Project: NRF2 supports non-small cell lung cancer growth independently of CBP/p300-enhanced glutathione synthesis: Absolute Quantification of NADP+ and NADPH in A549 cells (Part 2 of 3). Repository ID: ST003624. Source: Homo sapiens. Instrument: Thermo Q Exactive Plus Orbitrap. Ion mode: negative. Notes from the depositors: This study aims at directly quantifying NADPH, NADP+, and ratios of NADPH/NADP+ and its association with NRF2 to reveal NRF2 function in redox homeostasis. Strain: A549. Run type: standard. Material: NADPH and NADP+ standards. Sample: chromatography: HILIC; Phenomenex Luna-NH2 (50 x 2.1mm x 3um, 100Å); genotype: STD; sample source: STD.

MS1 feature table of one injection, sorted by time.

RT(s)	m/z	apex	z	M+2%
201	156.057	7.8e5	-	-
201	141.012	3.0e5	-	-
201	664.119	1.3e5	1	-
201	686.100	3.0e4	-	-
201	732.983	3.0e4	-	-
202	163.040	3.1e4	-	-
203	73.030	4.8e5	-	-
203	172.096	4.9e4	-	-
203	156.944	1.2e6	-	-
203	172.951	7.8e4	-	-
203	173.962	4.6e4	-	-
203	76.970	3.3e5	-	-
204	156.057	7.4e5	-	-
204	141.012	3.6e5	-	-
204	65.015	1.7e5	-	-
204	135.046	7.3e4	-	-
204	217.023	3.5e4	-	-
204	237.004	3.0e4	-	-
204	179.035	2.5e5	-	-
204	172.081	4.9e4	-	-
205	160.893	3.3e4	-	-
205	235.025	3.2e4	-	-
205	217.035	2.9e4	-	-
205	94.981	1.2e6	-	-
205	193.014	7.7e4	-	-
205	76.970	3.2e5	-	-
205	200.987	2.4e5	-	-
205	240.871	1.4e5	-	-
206	234.872	7.4e4	-	-
206	237.040	3.4e4	-	-
206	351.041	7.1e4	-	-
207	201.990	2.6e4	-	-
207	140.999	4.0e4	-	-
207	162.894	3.8e4	-	-
208	239.872	6.3e4	-	-
208	175.043	9.2e5	-	-
208	73.030	4.5e5	-	-
208	238.870	9.6e4	-	-
208	172.951	8.9e4	-	-
208	172.081	4.5e4	-	-
208	156.895	2.7e4	-	-
208	236.870	6.7e4	-	-
209	121.030	5.8e5	1	-
209	237.871	7.9e4	-	-
209	172.966	7.3e4	-	-
209	172.096	3.9e4	-	-
210	180.038	3.0e4	-	-
210	126.997	2.7e4	-	-
210	242.873	5.0e4	-	-
210	156.944	1.3e6	-	-
210	175.043	9.7e5	-	-
210	78.959	4.9e5	-	-
210	76.970	3.4e5	-	-
211	96.970	5.6e5	-	-
212	116.929	7.2e5	-	-
212	276.941	4.7e4	-	-
212	78.959	5.8e5	-	-
212	178.973	9.0e4	-	-
212	174.947	7.1e4	-	-
212	141.034	3.6e4	-	-
212	217.035	3.0e4	-	-
212	73.030	4.3e5	-	-
212	76.970	3.3e5	-	-
212	216.980	2.6e4	-	-
214	73.030	4.5e5	-	-
214	232.913	2.9e4	-	-
215	94.981	1.1e6	-	-
215	156.057	5.7e5	-	-
215	61.020	6.1e4	-	-
215	76.970	3.4e5	-	-
215	83.025	2.3e5	-	-
215	172.081	3.8e4	-	-
215	99.926	6.3e5	-	-
215	141.012	3.3e5	-	-
215	209.046	4.0e4	-	-
216	217.023	3.6e4	-	-
216	141.012	3.2e5	-	-
216	172.951	8.9e4	-	-
216	117.929	4.7e5	-	-
216	172.966	7.3e4	-	-
217	327.063	3.4e4	-	-
217	216.986	5.7e4	-	-
218	211.025	2.9e4	-	-
218	272.089	2.7e4	-	-
218	202.978	2.7e4	-	-
218	175.043	9.2e5	-	-
218	132.982	4.7e5	-	-
218	76.970	3.5e5	-	-
218	141.012	3.4e5	-	-
218	194.896	1.1e5	-	-
218	216.983	4.3e4	-	-
218	232.967	3.0e4	-	-
218	94.981	1.1e6	-	-
218	178.893	5.6e4	-	-
218	202.030	3.7e4	-	-
218	96.978	3.6e4	-	-
219	117.929	8.8e5	-	-
219	114.934	3.8e5	-	-
219	172.966	7.0e4	-	-
219	134.895	6.5e4	-	-
219	107.051	4.8e4	-	-
219	274.888	4.7e4	-	-
219	194.918	3.4e4	-	-
219	178.903	7.8e4	-	-
219	353.857	2.7e4	-	-
219	100.926	2.9e5	1	-
219	159.893	1.8e5	-	-
219	175.909	3.6e4	-	-
220	118.927	2.4e5	-	-
220	177.895	2.4e5	-	-
220	216.982	3.8e4	-	-
220	141.001	3.3e4	-	-
220	177.903	4.8e5	-	-
220	114.934	4.3e5	-	-
220	97.932	1.3e5	-	-
220	174.901	9.3e4	-	-
220	101.924	9.2e4	-	-
220	118.933	7.4e4	-	-
220	310.990	5.0e4	-	-
220	193.911	4.6e4	-	-
220	172.080	2.9e4	-	-
220	192.911	7.3e5	-	-
220	270.889	2.0e5	-	-
220	368.871	5.0e4	-	-
220	182.018	3.5e4	-	-
221	273.883	7.4e5	-	-
221	196.903	6.4e5	-	-
221	350.861	5.6e5	1	17
221	274.881	3.7e5	-	-
221	160.893	3.5e4	-	-
221	348.866	3.1e4	-	-
221	429.837	2.7e4	-	-
221	158.939	2.0e5	-	-
221	216.983	4.8e4	-	-
221	217.027	2.7e4	-	-
222	68.996	1.4e5	-	-
222	197.903	7.2e4	-	-
222	332.850	3.6e4	-	-
222	181.014	4.0e5	-	-
222	290.894	8.9e4	-	-
222	428.838	7.2e4	-	-
222	275.880	6.1e4	-	-
223	93.035	1.2e5	-	-
223	172.081	2.9e4	-	-
224	117.929	7.3e5	-	-
224	430.835	5.3e4	-	-
224	73.030	4.2e5	-	-
224	156.944	1.2e6	-	-
224	141.033	3.1e4	-	-
224	172.081	3.0e4	-	-
225	172.950	8.5e4	-	-
225	236.918	2.9e4	-	-
225	83.025	2.2e5	-	-
226	76.970	3.5e5	-	-
226	562.960	2.6e4	-	-
226	155.002	3.8e5	1	-
227	117.929	1.8e5	-	-
227	195.030	1.3e5	-	-
227	172.966	8.6e4	-	-
228	73.030	4.0e5	-	-
228	141.012	3.1e5	-	-
228	172.951	8.2e4	-	-
228	232.913	3.4e4	-	-
228	142.020	1.5e6	-	-
228	132.982	4.4e5	-	-
229	61.988	1.2e6	-	-
230	94.981	1.1e6	-	-
230	156.944	1.2e6	-	-
230	378.985	6.6e4	-	-
231	141.012	2.8e5	-	-
231	173.962	4.5e4	-	-
232	89.025	1.8e5	-	-
232	141.028	4.7e4	-	-
232	217.023	4.3e4	-	-
232	232.937	3.1e4	-	-
233	173.962	3.6e4	-	-
233	61.988	1.2e6	-	-
233	154.942	1.4e5	-	-
234	73.030	4.2e5	-	-
234	143.021	3.0e5	-	-
234	216.982	4.3e4	-	-
234	76.970	3.4e5	-	-
235	156.944	1.2e6	-	-
235	116.929	5.0e5	-	-
235	137.025	3.6e4	-	-
235	172.950	8.8e4	-	-
236	76.970	3.1e5	-	-
236	371.868	7.6e4	-	-
237	292.892	8.9e5	-	-
237	73.030	4.4e5	-	-
237	191.020	1.5e5	-	-
237	278.930	6.2e4	-	-
237	217.072	3.0e4	-	-
237	299.014	2.9e4	-	-
237	236.166	2.8e4	-	-
237	142.020	1.5e6	-	-
237	156.944	1.3e6	-	-
237	94.981	1.1e6	-	-
237	173.962	4.4e4	-	-
237	338.895	4.3e4	-	-
238	175.043	9.1e5	-	-
238	172.966	8.1e4	-	-
238	372.865	5.1e4	-	-
238	217.037	2.9e4	-	-
238	156.944	1.2e6	-	-
238	172.951	8.5e4	-	-
238	203.056	5.9e4	-	-
239	141.012	2.6e5	-	-
239	189.041	1.6e5	1	-
239	76.970	3.1e5	-	-
240	156.944	1.3e6	-	-
240	61.988	1.1e6	-	-
240	60.020	3.6e4	-	-
240	142.020	1.5e6	-	-
240	76.970	3.7e5	-	-
240	337.898	6.3e4	-	-
241	175.043	9.1e5	-	-
242	293.945	8.6e4	-	-
242	60.020	4.0e4	-	-
243	61.988	1.1e6	-	-
243	142.020	1.5e6	1	-
243	73.030	4.1e5	-	-
243	141.012	2.9e5	-	-
243	232.913	3.4e4	-	-
244	418.104	2.8e4	-	-
244	94.981	1.2e6	-	-
244	232.937	3.0e4	-	-
245	61.988	1.1e6	-	-
245	201.041	3.4e4	-	-
246	73.030	4.2e5	-	-
246	99.007	2.3e5	-	-
246	172.950	9.0e4	-	-
246	187.025	4.5e4	-	-
246	172.968	3.1e4	-	-
246	232.967	3.0e4	-	-
246	172.952	8.9e4	-	-
247	175.043	9.1e5	-	-
247	141.012	2.8e5	-	-
247	232.913	3.0e4	-	-
247	742.069	2.8e4	-	-
247	173.962	3.7e4	-	-
247	61.988	1.0e6	-	-
248	94.981	1.1e6	-	-
248	61.021	5.3e4	-	-
249	76.970	3.1e5	-	-
249	232.937	2.7e4	-	-
250	175.043	9.4e5	-	-
250	60.020	6.4e4	-	-
250	311.902	1.0e5	-	-
250	216.982	2.8e4	-	-
251	61.021	7.3e4	-	-
251	173.009	6.3e4	-	-
251	232.913	3.1e4	-	-
252	141.033	2.7e4	-	-
252	99.007	1.9e5	-	-
252	96.978	3.7e4	-	-
253	142.020	1.6e6	1	-
253	76.970	3.2e5	-	-
253	172.968	4.3e4	-	-
253	217.023	3.2e4	-	-
254	61.988	1.1e6	-	-
254	172.965	7.3e4	-	-
254	60.020	4.1e4	-	-
255	141.030	3.9e4	-	-
255	216.986	5.0e4	-	-
255	311.956	3.4e4	-	-
255	156.944	1.3e6	-	-
255	76.970	3.3e5	-	-
256	142.020	1.5e6	-	-
256	94.981	1.1e6	-	-
256	73.030	3.9e5	-	-
256	141.012	2.9e5	-	-
256	232.913	3.1e4	-	-
258	175.043	9.3e5	-	-
258	172.951	9.1e4	-	-
258	60.020	4.1e4	-	-
259	141.012	2.6e5	-	-
260	175.043	9.6e5	-	-
260	94.981	1.2e6	-	-
260	143.021	2.9e5	-	-
260	293.891	1.9e5	-	-
260	216.986	4.3e4	-	-
260	73.030	3.9e5	-	-
260	76.970	3.2e5	-	-
260	141.012	2.9e5	-	-
260	157.951	2.9e4	-	-
261	61.988	9.6e5	-	-
261	172.965	7.9e4	-	-
262	143.021	3.0e5	-	-
262	154.942	1.4e5	-	-
262	175.043	9.2e5	-	-
263	76.970	3.0e5	-	-
263	154.941	1.4e5	-	-
263	99.926	9.0e4	-	-
263	260.918	2.8e4	-	-
263	154.958	3.0e4	-	-
264	336.899	2.5e5	-	-
264	474.843	2.6e4	-	-
264	276.932	1.3e5	-	-
264	257.925	5.1e4	-	-
264	141.030	3.8e4	-	-
264	310.902	5.0e5	-	-
264	141.012	2.6e5	-	-
264	258.921	1.7e5	-	-
265	294.888	1.3e5	-	-
265	310.036	1.0e5	-	-
265	173.962	3.8e4	-	-
265	61.988	9.9e5	-	-
265	116.929	2.7e5	-	-
265	172.966	8.7e4	-	-
265	232.937	3.6e4	-	-
265	266.046	3.3e4	-	-
265	574.994	3.3e4	-	-
265	198.988	2.8e4	-	-
265	73.030	3.9e5	-	-
265	76.970	3.0e5	-	-
267	156.944	1.2e6	-	-
267	94.981	1.2e6	-	-
267	73.030	4.1e5	-	-
267	76.970	3.5e5	-	-
267	173.961	3.4e4	-	-
267	294.896	2.6e4	-	-
268	209.009	1.2e5	-	-
268	275.935	4.1e4	-	-
268	508.813	2.6e4	-	-
268	401.078	1.1e5	-	-
268	141.031	3.5e4	-	-
268	175.043	1.0e6	-	-
268	61.988	1.0e6	-	-
268	73.030	3.9e5	-	-
268	99.007	2.5e5	-	-
268	116.929	2.4e5	-	-
268	370.923	7.7e4	-	-
268	312.899	7.1e4	-	-
268	427.019	5.1e4	-	-
268	216.983	3.2e4	-	-
269	198.954	3.7e4	-	-
269	277.931	2.6e4	-	-
270	142.020	1.6e6	-	-
270	156.944	1.2e6	-	-
270	509.022	2.8e4	-	-
270	197.009	2.7e4	-	-
272	94.981	1.2e6	-	-
272	232.937	3.0e4	-	-
272	142.020	1.6e6	-	-
272	73.030	3.9e5	-	-
272	370.869	2.8e5	-	-
272	141.012	2.9e5	-	-
272	172.951	8.8e4	-	-
272	232.913	3.3e4	-	-
273	141.012	2.8e5	-	-
274	142.020	1.5e6	-	-
274	156.944	1.2e6	-	-
274	76.970	3.5e5	-	-
274	173.962	3.4e4	-	-
275	172.951	9.4e4	-	-
275	172.951	8.8e4	-	-
276	73.030	4.0e5	-	-
276	172.966	8.8e4	-	-
276	232.937	3.3e4	-	-
276	61.988	9.9e5	-	-
276	452.990	7.5e4	-	-
276	141.030	3.0e4	-	-
277	156.944	1.2e6	-	-
277	431.007	5.0e5	1	3
277	155.002	4.0e5	1	3
277	99.007	2.3e5	-	-
278	61.988	9.6e5	-	-
278	94.981	1.2e6	-	-
279	335.902	6.9e4	-	-
279	396.865	5.1e4	-	-
279	73.030	4.0e5	-	-
279	254.907	4.4e4	-	-
279	141.012	2.8e5	-	-
279	172.969	3.2e4	-	-
279	196.903	2.8e4	-	-
280	61.988	9.7e5	-	-
280	328.047	6.8e5	1	3
280	132.982	3.6e5	-	-
280	284.057	1.0e5	1	-
280	240.066	3.1e4	-	-
281	418.901	3.2e4	-	-
282	73.030	4.1e5	-	-
282	76.970	3.3e5	-	-
283	414.876	3.6e4	-	-
283	76.970	3.2e5	-	-
283	232.937	3.1e4	-	-
284	143.021	3.0e5	-	-
284	141.012	2.7e5	-	-
284	99.007	2.2e5	-	-
284	216.983	2.6e4	-	-
285	136.992	8.5e4	-	-
285	61.988	9.5e5	-	-
285	76.970	3.1e5	-	-
286	94.981	1.1e6	-	-
286	116.929	2.3e5	-	-
286	243.034	2.8e4	-	-
286	61.988	1.0e6	-	-
286	172.950	8.3e4	-	-
286	239.020	3.1e4	-	-
